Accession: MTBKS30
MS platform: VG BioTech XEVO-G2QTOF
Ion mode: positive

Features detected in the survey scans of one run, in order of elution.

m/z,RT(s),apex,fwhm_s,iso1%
608.150,302,1.4e2,1,-
110.020,303,3.8e2,3,-
441.309,303,2.1e2,1,-
576.293,303,1.3e2,1,-
754.313,303,2.0e2,2,-
327.234,303,1.8e2,1,-
169.977,303,3.8e2,7,-
583.209,303,1.7e2,1,-
592.306,303,1.6e2,1,-
171.995,303,1.5e2,2,-
145.050,303,1.4e2,5,-
156.991,303,1.4e2,2,-
197.120,303,1.4e2,2,-
479.220,303,1.3e2,1,-
211.170,303,1.2e2,2,-
111.521,303,2.0e2,1,-
127.037,303,1.6e2,1,-
459.302,303,1.5e2,1,-
839.322,303,1.5e2,4,-
675.342,303,3.6e2,3,-
647.299,303,3.6e2,2,-
551.246,303,1.9e2,1,-
154.993,303,1.6e2,1,-
209.151,303,1.6e2,1,-
405.273,303,1.3e2,1,-
675.352,304,3.5e2,4,-
609.289,304,1.9e2,2,-
171.990,304,1.8e2,3,-
184.990,304,1.7e2,2,-
123.081,304,1.6e2,2,-
181.120,304,1.8e2,1,-
796.370,304,1.5e2,2,-
737.334,304,2.7e2,4,36
186.950,304,1.8e2,1,-
113.018,304,1.5e2,1,-
435.255,304,1.4e2,3,-
569.248,304,2.1e2,2,-
459.310,304,2.0e2,1,-
795.354,304,1.8e2,2,73
110.023,304,1.7e2,1,-
186.984,304,1.3e2,1,-
381.137,304,1.8e2,4,-
182.961,304,1.4e2,3,-
186.959,305,2.6e2,2,-
90.505,305,2.3e2,2,-
534.242,305,2.3e2,2,-
739.352,305,1.9e2,2,-
607.165,305,1.3e2,2,-
435.244,305,1.9e2,1,-
534.219,305,3.2e2,2,-
171.142,305,1.8e2,2,-
125.095,305,1.4e2,1,-
102.014,305,1.4e2,1,-
632.212,306,1.3e2,1,-
509.189,306,1.6e2,2,-
527.199,306,2.4e2,2,-
381.145,306,1.6e2,2,-
308.089,306,1.6e2,3,-
171.153,306,1.5e2,2,-
225.150,306,2.4e2,1,-
574.294,306,1.7e2,1,-
528.196,306,1.4e2,2,-
569.230,306,1.3e2,2,-
531.195,306,1.3e2,1,-
199.028,306,1.2e2,2,-
567.214,306,2.8e2,2,-
568.238,306,1.4e2,1,-
574.269,307,1.6e2,2,-
195.136,307,2.1e2,1,-
130.004,307,2.1e2,1,-
147.932,307,1.7e2,2,-
89.506,307,1.8e2,5,-
469.267,307,1.2e2,2,-
153.128,307,2.1e2,2,-
154.988,307,1.5e2,5,-
535.235,307,1.4e2,1,-
591.150,307,1.3e2,4,-
143.040,307,2.6e2,3,-
111.521,307,2.3e2,3,-
549.223,307,2.0e2,3,-
139.987,307,1.7e2,3,-
169.123,307,1.3e2,1,-
184.984,307,2.3e2,3,-
171.994,307,2.3e2,1,-
112.519,308,2.3e2,1,-
237.126,308,2.2e2,1,-
632.205,308,1.6e2,2,-
188.956,308,1.5e2,1,-
163.043,308,1.4e2,3,-
191.145,308,2.0e2,2,-
149.930,308,1.9e2,2,-
625.162,308,1.6e2,1,-
199.987,308,1.6e2,1,-
607.145,308,2.8e2,2,-
632.231,308,1.8e2,1,-
677.283,308,1.6e2,1,-
423.289,308,3.3e2,1,-
677.288,309,3.2e2,3,-
169.983,309,2.6e2,1,-
441.312,309,1.4e2,1,-
525.369,309,1.4e2,3,-
169.978,309,3.9e2,5,-
186.954,309,2.7e2,1,-
184.983,309,2.4e2,2,-
195.139,309,1.4e2,1,-
182.962,309,1.4e2,3,-
186.956,309,3.6e2,5,-
169.974,309,2.0e2,2,-
441.302,309,2.2e2,1,39
439.286,309,1.8e2,3,-
443.280,309,1.9e2,1,-
171.148,309,1.7e2,3,-
423.295,310,3.3e2,1,-
182.987,310,2.2e2,1,-
698.414,310,1.6e2,2,-
223.985,310,1.4e2,2,-
373.167,310,1.4e2,1,-
453.255,310,1.6e2,2,-
99.081,310,1.4e2,2,-
169.084,310,3.2e2,2,-
171.994,310,2.3e2,2,-
225.151,310,2.0e2,2,-
590.268,310,3.9e2,2,-
576.297,310,2.3e2,1,-
139.986,310,1.3e2,3,-
128.952,311,2.1e2,1,-
509.183,311,2.0e2,1,-
139.110,311,1.3e2,2,-
366.144,311,1.3e2,5,-
182.982,311,2.4e2,1,-
156.992,311,1.6e2,2,-
130.963,311,2.0e2,2,-
573.268,311,1.5e2,6,-
569.243,311,1.9e2,1,-
190.957,311,1.5e2,10,-
102.012,311,1.8e2,4,-
195.143,311,1.4e2,1,-
535.242,312,2.8e2,4,-
149.929,312,2.1e2,3,-
509.187,312,1.6e2,4,-
171.991,312,1.6e2,8,-
569.249,312,1.3e2,3,-
591.153,312,2.0e2,1,-
449.320,312,1.2e2,4,-
527.185,312,2.4e2,3,-
130.051,312,2.3e2,2,-
199.989,312,2.0e2,4,-
139.989,312,1.4e2,6,-
535.233,313,3.7e2,3,-
155.102,313,2.2e2,6,-
405.256,313,2.0e2,7,-
181.123,313,1.4e2,6,-
125.099,314,4.0e2,7,-
1215.545,314,2.3e2,2,-
373.169,314,1.8e2,5,-
585.237,315,3.0e2,3,-
235.135,315,2.7e2,2,-
448.214,316,1.4e2,3,-
125.058,317,1.4e2,8,-
407.260,317,2.6e2,3,-
379.666,317,2.5e2,4,-
169.975,317,1.9e2,4,-
348.667,317,1.2e2,6,-
453.273,317,1.2e2,3,-
549.202,318,1.9e2,7,-
182.983,319,1.7e2,6,-
549.228,319,2.6e2,4,-
155.107,319,2.2e2,5,-
185.080,319,1.6e2,6,-
527.196,320,2.9e2,5,-
381.129,320,2.3e2,5,-
153.131,320,1.6e2,5,-
139.113,320,1.5e2,6,-
487.264,320,1.2e2,4,-
469.257,321,3.9e2,5,-
451.259,321,2.3e2,7,-
531.205,321,2.2e2,5,-
186.960,321,2.1e2,4,-
625.162,321,1.6e2,10,-
534.220,321,1.3e2,5,-
130.003,321,1.2e2,8,-
547.197,322,3.5e2,6,-
719.323,322,3.2e2,6,47
130.963,322,1.4e2,8,-
163.039,322,1.4e2,21,-
202.952,322,1.2e2,16,-
565.204,323,3.8e2,5,39
552.256,323,2.8e2,3,-
397.133,323,2.2e2,3,-
299.162,323,1.3e2,2,-
342.155,323,3.9e2,4,48
169.979,323,2.9e2,7,-
151.075,323,1.6e2,4,-
225.150,323,1.3e2,4,-
471.279,324,2.0e2,4,-
559.304,324,1.9e2,4,-
188.961,324,1.5e2,3,-
187.099,324,1.2e2,7,-
143.038,325,2.9e2,4,-
255.209,325,1.7e2,4,-
569.244,325,1.5e2,6,-
342.221,325,1.5e2,5,-
471.270,325,1.5e2,8,-
769.408,326,3.7e2,2,20
689.346,326,3.3e2,4,-
576.300,326,3.2e2,5,28
424.288,326,3.1e2,7,-
619.271,326,2.2e2,3,-
807.339,326,1.8e2,2,-
425.305,326,1.5e2,7,-
422.192,326,2.7e2,3,-
405.273,327,4.0e2,6,-
805.326,327,3.3e2,4,61
186.954,327,2.6e2,5,-
610.305,327,2.1e2,5,-
184.983,328,1.8e2,11,-
214.179,328,1.4e2,3,-
130.967,328,3.0e2,9,-
738.321,328,1.9e2,3,-
576.276,330,2.4e2,4,-
125.100,330,1.6e2,4,-
158.002,330,3.9e2,7,-
128.950,330,2.6e2,3,-
569.233,330,1.7e2,3,-
209.151,330,1.4e2,7,-
365.141,331,3.0e2,4,-
283.203,331,3.0e2,3,-
311.201,331,2.6e2,5,-
439.274,331,1.7e2,4,-
171.147,331,1.6e2,5,-
143.072,331,3.3e2,1,-
186.962,331,1.6e2,4,-
625.196,331,1.5e2,2,-
155.110,331,1.2e2,2,-
439.289,331,2.5e2,5,-
561.305,331,2.1e2,2,-
737.344,331,1.8e2,1,-
130.005,332,2.3e2,3,-
139.111,332,2.2e2,11,-
102.011,332,1.6e2,8,-
199.986,332,1.6e2,5,-
578.316,332,1.4e2,5,-
569.243,332,2.4e2,2,-
453.254,332,2.1e2,3,-
186.956,332,1.9e2,12,-
169.977,332,3.0e2,9,-
451.238,333,2.1e2,4,-
130.009,333,1.5e2,2,-
778.357,333,4.1e2,6,34
525.261,333,2.9e2,3,-
548.211,334,2.6e2,6,-
625.144,334,1.8e2,3,-
625.171,334,1.4e2,6,-
553.110,334,1.2e2,6,-
567.215,335,2.8e2,8,-
107.086,335,1.9e2,5,-
527.179,335,1.8e2,3,-
141.090,335,1.6e2,6,-
640.179,335,1.5e2,6,-
379.120,335,1.3e2,3,-
1071.491,335,1.3e2,8,-
469.245,335,1.2e2,6,-
151.076,336,2.8e2,5,-
361.101,336,1.5e2,7,-
441.298,339,1.5e2,5,-
613.248,339,1.5e2,3,-
451.267,339,1.5e2,2,-
405.277,339,3.1e2,3,-
157.120,339,2.0e2,4,-
483.312,340,3.2e2,3,-
128.951,340,2.5e2,9,-
205.069,340,2.3e2,3,-
153.126,340,1.5e2,10,-
576.303,340,3.4e2,4,-
443.318,340,2.9e2,3,-
597.240,341,3.3e2,4,-
130.967,341,3.3e2,5,-
110.018,341,2.9e2,4,-
111.521,341,1.4e2,3,-
406.278,341,1.3e2,3,-
110.021,341,1.9e2,3,-
277.221,341,1.4e2,1,-
139.113,341,2.9e2,5,-
169.976,341,2.7e2,8,-
184.984,341,1.8e2,3,-
143.040,341,1.4e2,4,-
595.324,342,3.6e2,2,-
551.224,342,1.6e2,10,-
163.038,342,1.4e2,7,-
548.320,342,3.3e2,1,-
567.238,342,2.5e2,2,-
525.262,342,1.5e2,3,-
595.404,342,3.6e2,1,-
520.297,342,3.3e2,3,37
130.964,342,2.0e2,6,-
406.199,342,1.3e2,4,-
485.241,342,3.1e2,3,-
170.085,342,2.0e2,1,-
730.295,342,1.9e2,2,-
486.253,342,1.7e2,3,-
509.189,342,1.6e2,3,-
583.220,343,2.2e2,3,-
551.236,343,2.0e2,3,-
424.295,343,1.9e2,2,-
541.220,343,1.7e2,2,-
548.330,343,2.9e2,2,57
551.252,343,1.5e2,2,-
325.121,343,1.5e2,2,-
487.171,343,1.4e2,3,-
141.957,343,1.4e2,7,-
487.273,343,1.3e2,7,-
113.017,343,1.2e2,1,-
441.310,343,4.0e2,3,-
784.418,343,2.8e2,3,-
188.958,343,1.4e2,2,-
486.263,344,2.9e2,2,-
767.400,344,2.3e2,5,-
405.280,344,2.2e2,2,-
784.385,344,1.8e2,2,-
434.340,344,1.5e2,3,-
767.384,344,2.2e2,3,-
536.237,344,1.9e2,3,-
90.504,344,1.7e2,3,-
423.305,344,1.4e2,7,-
423.290,344,3.4e2,3,-
433.236,344,3.2e2,5,-
365.141,344,2.7e2,3,-
1071.511,344,2.1e2,2,-
550.223,344,1.8e2,3,-
415.222,344,1.6e2,2,-
154.988,344,1.5e2,3,-
596.388,344,1.5e2,2,-
1170.478,345,1.7e2,2,-
609.156,345,1.4e2,6,-
1089.518,345,2.4e2,2,-
623.189,345,2.2e2,5,-
590.276,347,2.5e2,4,-
451.240,347,1.6e2,3,-
184.988,348,2.7e2,3,-
576.330,348,1.6e2,3,-
188.956,348,1.5e2,4,-
163.041,348,1.4e2,3,-
130.007,348,2.8e2,4,-
169.973,348,2.0e2,4,-
439.293,348,1.5e2,5,-
128.950,348,2.2e2,1,-
609.174,348,1.7e2,6,-
165.983,348,1.2e2,1,-
439.283,349,2.2e2,2,-
595.396,349,1.6e2,2,-
171.991,349,1.3e2,1,-
533.218,349,3.5e2,2,-
149.930,349,1.4e2,6,-
186.956,349,1.4e2,1,-
533.232,349,2.4e2,5,-
1133.413,350,3.0e2,8,-
151.076,350,2.8e2,3,-
638.158,350,1.3e2,8,-
1037.472,352,3.2e2,8,-
107.086,352,3.1e2,7,-
434.234,352,2.8e2,6,-
1136.456,352,2.4e2,6,-
399.148,352,2.3e2,8,-
1188.946,352,1.7e2,8,-
974.549,352,1.6e2,7,-
319.195,352,1.3e2,5,-
624.207,352,1.2e2,9,-
630.298,353,4.0e2,7,-
265.159,353,3.3e2,7,-
151.073,353,3.0e2,8,-
537.123,356,1.4e2,9,-
171.097,357,2.9e2,7,-
382.140,357,1.8e2,3,-
532.322,357,1.6e2,9,-
470.270,358,1.5e2,2,-
723.211,358,1.5e2,3,-
682.189,358,1.3e2,10,-
451.242,359,3.2e2,3,-
171.102,359,1.4e2,3,-
318.676,359,1.7e2,4,-
569.238,360,2.3e2,2,-
202.951,360,1.4e2,7,-
239.163,360,1.9e2,2,-
139.113,360,1.7e2,2,-
147.932,361,2.1e2,2,-
568.224,361,3.9e2,2,-
520.299,361,3.1e2,4,-
186.957,361,1.8e2,2,-
299.160,361,3.7e2,2,-
548.327,361,2.6e2,4,-
171.139,361,1.4e2,9,-
541.213,362,2.7e2,3,-
509.186,362,1.9e2,3,-
381.140,362,1.9e2,7,-
449.232,362,1.6e2,4,-
549.199,362,1.2e2,5,-
548.318,362,3.5e2,4,-
521.291,362,1.8e2,3,-
112.519,362,1.4e2,5,-
546.310,362,1.3e2,3,-
